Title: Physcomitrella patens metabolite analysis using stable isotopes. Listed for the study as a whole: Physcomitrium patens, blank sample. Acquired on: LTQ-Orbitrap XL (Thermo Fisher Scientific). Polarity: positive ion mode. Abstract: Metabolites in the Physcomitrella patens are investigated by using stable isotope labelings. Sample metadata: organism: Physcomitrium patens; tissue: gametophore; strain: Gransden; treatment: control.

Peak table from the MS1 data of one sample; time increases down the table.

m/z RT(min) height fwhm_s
345.265 15.71 8.2e4 13
377.648 15.71 6.4e4 10
416.232 15.71 4.3e4 10
569.209 15.71 3.7e4 10
479.187 15.71 2.6e4 10
571.180 15.71 2.5e4 10
276.108 15.71 2.4e4 10
173.638 15.71 2.1e4 13
203.139 15.75 2.2e4 18
256.850 15.75 2.1e4 10
603.216 15.75 1.7e4 10
315.119 15.79 6.1e4 12
214.655 15.79 5.2e4 10
436.342 15.79 3.2e4 37
113.133 15.79 1.9e4 28
428.302 15.79 1.8e4 12
462.161 15.83 1.3e5 11
147.044 15.83 7.1e4 9
676.129 15.83 2.7e4 17
283.081 15.83 1.7e4 11
515.187 15.87 7.1e4 9
522.182 15.87 6.3e4 10
505.155 15.87 5.7e4 10
343.102 15.87 3.2e4 9
236.678 15.87 2.2e4 9
265.112 15.87 1.4e4 11
325.113 15.87 1.3e4 25
221.170 15.91 1.6e4 9
271.092 15.91 1.4e4 9
219.065 15.94 2.8e4 9
261.076 15.94 1.8e4 10
315.107 15.96 1.1e5 9
180.643 15.96 9.7e4 6
279.086 15.96 3.5e4 9
337.194 15.96 3.3e4 7
673.381 15.96 1.9e4 10
368.019 15.96 1.8e4 9
111.020 15.99 6.9e4 10
216.150 15.99 5.3e4 10
112.018 15.99 3.5e4 10
120.081 15.99 3.1e4 10
180.636 15.99 3.0e4 6
188.107 15.99 2.6e4 10
303.884 15.99 2.6e4 5
375.282 15.99 2.0e4 10
505.211 15.99 2.0e4 7
236.939 15.99 1.8e4 23
180.425 15.99 1.7e4 7
184.985 15.99 1.7e4 10
197.696 15.99 1.6e4 10
188.635 15.99 1.5e4 14
188.626 15.99 1.4e4 12
202.655 15.99 1.4e4 12
201.139 15.99 1.4e4 10
188.618 15.99 1.4e4 16
188.638 15.99 1.4e4 12
180.148 16.01 1.2e5 10
456.154 16.01 9.4e4 9
272.212 16.01 6.0e4 12
180.155 16.01 5.4e4 12
180.134 16.01 4.5e4 14
547.123 16.01 4.2e4 8
180.125 16.01 3.5e4 10
180.122 16.01 3.4e4 8
180.648 16.01 3.3e4 14
359.261 16.01 3.0e4 12
180.172 16.01 2.5e4 7
180.169 16.01 2.4e4 8
180.117 16.01 2.3e4 10
684.235 16.01 2.2e4 8
359.312 16.01 2.1e4 12
180.180 16.01 2.0e4 8
300.199 16.01 1.9e4 8
180.171 16.01 1.9e4 9
359.246 16.01 1.9e4 12
359.253 16.01 1.8e4 12
188.629 16.01 1.5e4 14
191.954 16.01 1.4e4 47
359.334 16.01 1.4e4 9
359.268 16.04 3.2e4 14
359.250 16.04 1.7e4 16
180.165 16.04 1.6e4 12
180.119 16.04 1.5e4 12
188.621 16.04 1.4e4 16
180.104 16.04 1.4e4 12
359.211 16.07 1.4e4 14
335.127 16.11 2.3e4 13
171.149 16.14 1.1e5 61
158.961 16.14 9.5e4 9
135.102 16.14 7.6e4 10
152.128 16.14 2.9e4 10
117.091 16.14 1.7e4 13
217.660 16.21 5.9e4 11
434.129 16.21 4.6e4 11
417.103 16.21 2.8e4 11
434.313 16.21 2.1e4 11
239.655 16.21 1.4e4 11
353.144 16.25 8.0e4 12
256.850 16.25 4.6e4 9
335.134 16.25 3.0e4 12
326.145 16.25 2.8e4 12
215.665 16.25 2.7e4 14
231.657 16.25 2.1e4 11
215.659 16.25 2.0e4 15
384.772 16.25 2.0e4 9
249.061 16.25 1.7e4 17
284.207 16.29 8.0e4 12
370.171 16.29 3.0e4 12
347.097 16.33 1.2e5 10
382.134 16.33 6.3e4 10
365.108 16.33 2.6e4 10
349.113 16.33 2.4e4 15
223.660 16.33 1.7e4 12
384.150 16.37 1.3e5 10
171.149 16.37 1.2e5 21
474.173 16.37 7.4e4 13
493.214 16.37 6.9e4 10
521.246 16.37 5.3e4 10
367.124 16.37 4.4e4 13
522.182 16.37 3.7e4 10
149.045 16.37 2.4e4 23
416.232 16.37 1.9e4 8
268.061 16.37 1.9e4 23
498.170 16.37 1.8e4 10
514.214 16.37 1.8e4 8
265.557 16.37 1.4e4 10
436.342 16.42 3.9e4 48
392.119 16.42 2.9e4 11
512.180 16.46 7.0e4 11
415.117 16.46 2.2e4 11
212.141 16.46 2.2e4 11
113.133 16.46 1.8e4 46
388.117 16.51 3.8e4 11
396.177 16.51 3.0e4 11
288.192 16.51 2.2e4 13
383.155 16.51 1.4e4 11
377.641 16.51 1.4e4 11
231.170 16.51 1.4e4 11
378.139 16.55 1.4e5 11
376.124 16.55 1.3e5 13
325.149 16.55 1.3e5 11
117.091 16.55 4.8e4 13
341.087 16.55 3.6e4 13
210.551 16.55 3.3e4 11
361.113 16.55 2.8e4 11
406.171 16.55 2.0e4 11
199.060 16.55 1.8e4 11
305.066 16.55 1.6e4 11
468.171 16.60 8.8e4 11
298.097 16.60 6.3e4 13
477.687 16.60 3.9e4 11
954.367 16.60 3.2e4 11
243.686 16.64 5.6e4 10
146.118 16.64 5.3e4 10
335.127 16.64 3.5e4 10
414.161 16.64 3.5e4 20
379.124 16.64 2.6e4 18
624.213 16.64 2.3e4 10
522.182 16.64 1.9e4 10
486.365 16.64 1.4e4 10
349.113 16.68 9.3e4 12
421.043 16.68 2.8e4 12
197.128 16.68 2.0e4 12
331.102 16.68 1.5e4 12
102.034 16.72 3.3e4 93
223.660 16.72 2.1e4 12
448.194 16.76 5.1e4 9
428.302 16.76 2.8e4 14
445.128 16.76 2.6e4 9
258.668 16.80 1.4e4 11
408.114 16.84 9.3e4 9
391.087 16.84 3.1e4 9
373.077 16.84 2.0e4 9
112.018 16.87 6.2e4 10
184.961 16.87 3.5e4 7
420.035 16.87 2.7e4 10
201.008 16.87 2.4e4 8
409.170 16.87 1.7e4 12
204.967 16.87 1.6e4 10
225.988 16.87 1.5e4 11
156.966 16.87 1.5e4 8
247.165 16.90 4.1e4 8
739.412 16.90 3.7e4 8
176.013 16.90 2.2e4 8
197.697 16.90 1.9e4 15
350.116 16.90 1.8e4 8
223.108 16.90 1.8e4 8
249.061 16.90 1.5e4 26
187.657 16.92 8.5e4 8
286.228 16.92 7.4e4 11
187.656 16.92 7.4e4 11
341.207 16.92 6.0e4 8
370.210 16.92 5.4e4 6
374.307 16.92 4.4e4 13
120.081 16.92 4.1e4 9
498.790 16.92 3.7e4 8
506.187 16.92 2.9e4 11
216.150 16.92 2.3e4 11
188.635 16.92 2.1e4 15
188.619 16.92 2.1e4 13
